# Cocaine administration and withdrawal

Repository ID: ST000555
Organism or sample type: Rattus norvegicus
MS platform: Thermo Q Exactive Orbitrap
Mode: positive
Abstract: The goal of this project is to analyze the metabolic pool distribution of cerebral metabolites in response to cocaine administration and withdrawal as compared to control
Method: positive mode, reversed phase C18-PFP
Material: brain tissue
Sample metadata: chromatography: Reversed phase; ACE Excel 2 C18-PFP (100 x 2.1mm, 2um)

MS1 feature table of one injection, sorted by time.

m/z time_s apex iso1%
604.3 276 3.8e4 -
406.3 276 3.4e4 -
802.0 276 3.1e4 -
617.2 276 1.1e5 59
497.4 276 8.5e4 -
627.9 276 8.4e4 -
612.8 276 5.3e4 -
608.4 276 4.6e4 58
498.4 276 4.6e4 -
436.3 276 3.1e4 -
506.2 277 9.9e4 -
507.0 277 6.2e4 -
508.1 277 5.2e4 -
629.4 277 4.3e4 -
495.8 277 3.7e4 -
502.6 277 3.3e4 -
511.9 277 3.5e4 -
254.2 278 1.4e5 -
514.9 278 1.2e5 46
639.1 278 9.9e4 30
650.5 278 9.2e4 -
634.9 278 9.0e4 -
268.9 278 7.2e4 -
206.9 278 6.1e4 -
520.0 278 5.7e4 -
637.3 278 3.9e4 -
630.5 278 3.1e4 -
646.2 278 3.1e4 -
523.7 278 1.0e5 -
191.2 278 6.3e4 -
317.2 278 5.7e4 -
316.3 278 5.6e4 -
517.0 278 4.7e4 41
641.5 278 4.7e4 28
520.6 278 4.6e4 -
525.4 278 4.2e4 -
241.2 278 4.2e4 -
177.1 279 1.1e5 -
661.2 279 9.7e4 -
524.5 279 7.2e4 -
529.1 279 5.4e4 -
209.0 279 5.2e4 -
394.3 279 4.4e4 -
518.8 279 4.1e4 -
245.1 279 3.1e4 -
541.4 279 1.3e5 50
672.1 279 9.7e4 33
538.0 279 6.0e4 -
652.6 279 4.5e4 -
394.4 279 4.3e4 -
538.9 279 3.8e4 -
526.4 279 3.8e4 -
301.3 279 3.6e4 -
648.4 279 3.5e4 36
667.7 279 3.1e4 -
546.7 279 5.7e4 52
674.6 279 5.7e4 -
543.3 279 5.2e4 43
534.4 279 4.5e4 57
659.1 279 3.3e4 -
539.8 279 3.3e4 -
683.1 280 7.2e4 -
552.0 280 6.6e4 50
555.6 280 5.6e4 -
678.8 280 4.5e4 46
536.4 280 3.2e4 -
694.1 280 9.0e4 -
548.7 280 5.3e4 -
545.3 280 4.9e4 -
557.5 280 4.8e4 44
690.0 280 3.5e4 -
555.1 280 3.2e4 -
705.2 281 9.5e4 39
560.9 281 8.6e4 -
564.4 281 6.7e4 39
555.9 281 6.7e4 -
554.1 281 5.2e4 -
206.1 281 4.1e4 -
577.5 281 1.3e5 -
173.0 281 1.2e5 -
566.4 281 7.2e4 -
716.1 281 5.9e4 -
562.8 281 5.6e4 -
174.2 281 4.2e4 -
707.6 281 4.1e4 -
711.8 281 3.3e4 70
696.6 281 3.2e4 -
571.7 282 7.3e4 -
575.2 282 5.2e4 -
572.9 282 5.0e4 -
328.3 282 4.3e4 -
175.0 282 5.7e4 -
491.7 282 4.3e4 -
579.6 282 3.5e4 -
322.2 282 3.4e4 -
435.3 282 3.2e4 -
590.8 282 1.0e5 29
587.3 282 1.0e5 -
738.2 282 8.7e4 58
584.0 282 7.6e4 -
498.3 282 7.0e4 -
580.5 282 5.7e4 -
499.3 282 5.7e4 50
596.9 282 5.4e4 -
505.3 282 4.2e4 -
728.1 282 3.7e4 -
596.2 283 1.1e5 -
605.0 283 1.0e5 -
598.1 283 8.6e4 -
592.6 283 7.1e4 -
749.2 283 7.1e4 -
744.8 283 3.5e4 36
501.1 283 3.4e4 -
613.0 283 1.3e5 -
608.4 283 1.1e5 39
601.6 283 7.7e4 26
513.6 283 6.3e4 -
505.7 283 6.0e4 -
589.4 283 4.6e4 -
514.3 283 4.3e4 -
495.6 283 3.5e4 -
504.4 283 3.5e4 -
613.8 284 1.1e5 -
622.6 284 1.1e5 21
512.8 284 8.6e4 -
517.3 284 6.5e4 -
610.3 284 6.4e4 -
510.2 284 5.3e4 -
507.1 284 5.2e4 -
518.3 284 4.1e4 45
297.9 284 3.8e4 -
772.3 284 3.1e4 -
520.2 284 1.3e5 -
527.5 284 1.1e5 -
242.2 284 1.1e5 -
534.7 284 9.9e4 -
631.3 284 9.3e4 35
782.2 284 6.7e4 -
625.9 284 6.1e4 64
524.6 284 5.6e4 -
619.0 284 5.3e4 -
626.5 284 5.2e4 -
261.2 284 5.0e4 -
408.3 284 4.1e4 -
522.2 284 4.0e4 -
316.2 284 3.6e4 -
518.9 284 3.6e4 -
618.1 284 3.6e4 -
516.3 284 3.3e4 -
528.4 284 8.0e4 37
529.0 284 7.3e4 -
639.2 284 6.7e4 -
624.6 284 6.5e4 -
535.7 284 6.3e4 -
628.2 284 6.1e4 -
634.6 284 6.0e4 -
615.7 284 5.5e4 -
531.9 284 5.3e4 -
521.8 284 5.0e4 -
525.4 284 4.5e4 -
793.2 284 3.9e4 -
542.1 285 1.4e5 -
647.2 285 1.2e5 60
636.7 285 6.4e4 -
188.1 285 6.2e4 -
533.3 285 6.0e4 -
536.6 285 5.9e4 -
627.6 285 5.8e4 -
260.1 285 5.3e4 -
633.3 285 5.3e4 -
526.3 285 4.8e4 -
643.3 285 4.3e4 -
538.6 285 3.6e4 -
530.8 285 3.5e4 -
244.2 285 1.1e5 -
550.4 285 7.2e4 -
543.7 285 7.1e4 -
240.2 285 6.5e4 -
643.9 285 6.4e4 -
539.3 285 5.1e4 -
637.7 285 5.1e4 -
540.1 285 4.3e4 -
645.3 285 4.3e4 -
804.3 285 4.1e4 -
537.6 285 3.8e4 -
805.4 285 3.6e4 -
556.9 286 1.3e5 -
549.7 286 1.1e5 35
557.7 286 1.0e5 42
555.0 286 8.3e4 49
532.5 286 6.9e4 -
551.4 286 6.9e4 -
546.5 286 5.8e4 -
665.5 286 5.8e4 -
650.8 286 5.4e4 68
554.1 286 5.4e4 -
268.2 286 4.9e4 -
673.6 286 4.5e4 65
666.7 286 4.4e4 -
654.3 286 4.3e4 -
